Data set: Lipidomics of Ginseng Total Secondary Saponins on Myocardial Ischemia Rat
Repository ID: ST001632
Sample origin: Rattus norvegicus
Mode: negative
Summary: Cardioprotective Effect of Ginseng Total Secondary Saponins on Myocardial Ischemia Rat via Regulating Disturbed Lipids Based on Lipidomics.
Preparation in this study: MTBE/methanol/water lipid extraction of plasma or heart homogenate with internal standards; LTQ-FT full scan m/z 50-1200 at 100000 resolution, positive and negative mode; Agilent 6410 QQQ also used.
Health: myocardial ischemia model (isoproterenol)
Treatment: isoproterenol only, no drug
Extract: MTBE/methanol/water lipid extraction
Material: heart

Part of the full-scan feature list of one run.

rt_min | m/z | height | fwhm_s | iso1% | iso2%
11.40 | 862.364 | 1.3e3 | 11 | - | -
11.40 | 862.263 | 1.2e3 | 12 | 132 | -
11.42 | 652.456 | 5.1e3 | 4 | - | -
11.42 | 949.523 | 4.7e3 | 9 | 56 | -
11.42 | 865.456 | 3.6e3 | 14 | 76 | -
11.42 | 864.742 | 3.3e3 | 11 | - | -
11.42 | 864.115 | 2.5e3 | 13 | - | -
11.42 | 862.568 | 2.0e3 | 12 | - | -
11.42 | 865.078 | 1.8e3 | 17 | 154 | -
11.42 | 864.931 | 1.6e3 | 8 | - | -
11.42 | 862.580 | 1.5e3 | 13 | - | -
11.44 | 947.436 | 1.5e3 | 12 | - | -
11.44 | 885.579 | 9.8e2 | 15 | - | -
11.45 | 1021.443 | 9.8e3 | 35 | 45 | -
11.45 | 805.410 | 5.9e3 | 9 | - | -
11.45 | 791.488 | 5.0e3 | 7 | - | -
11.45 | 862.193 | 1.2e3 | 10 | - | -
11.45 | 861.078 | 1.2e3 | 8 | - | -
11.47 | 918.494 | 4.6e3 | 26 | 47 | -
11.47 | 909.489 | 4.3e3 | 3 | - | -
11.47 | 944.430 | 1.8e3 | 17 | - | -
11.47 | 866.104 | 8.3e2 | 10 | - | -
11.49 | 868.522 | 8.4e3 | 7 | - | -
11.49 | 937.522 | 2.2e3 | 5 | - | -
11.49 | 849.444 | 1.9e3 | 5 | - | -
11.49 | 889.451 | 1.3e3 | 8 | - | -
11.49 | 862.508 | 1.3e3 | 6 | - | -
11.51 | 408.751 | 3.7e3 | 5 | - | -
11.51 | 970.447 | 3.5e3 | 16 | - | -
11.51 | 1023.450 | 2.3e3 | 7 | - | -
11.51 | 872.508 | 1.2e3 | 9 | - | -
11.53 | 955.460 | 5.0e3 | 25 | - | -
11.53 | 863.307 | 3.3e3 | 10 | - | -
11.53 | 939.439 | 3.0e3 | 14 | 69 | -
11.54 | 871.451 | 1.0e4 | 12 | 59 | -
11.54 | 899.505 | 4.8e3 | 11 | 43 | -
11.54 | 1089.431 | 3.7e3 | 11 | - | -
11.54 | 864.418 | 3.5e3 | 11 | - | -
11.54 | 443.234 | 1.6e3 | 17 | - | -
11.54 | 862.728 | 1.2e3 | 7 | - | -
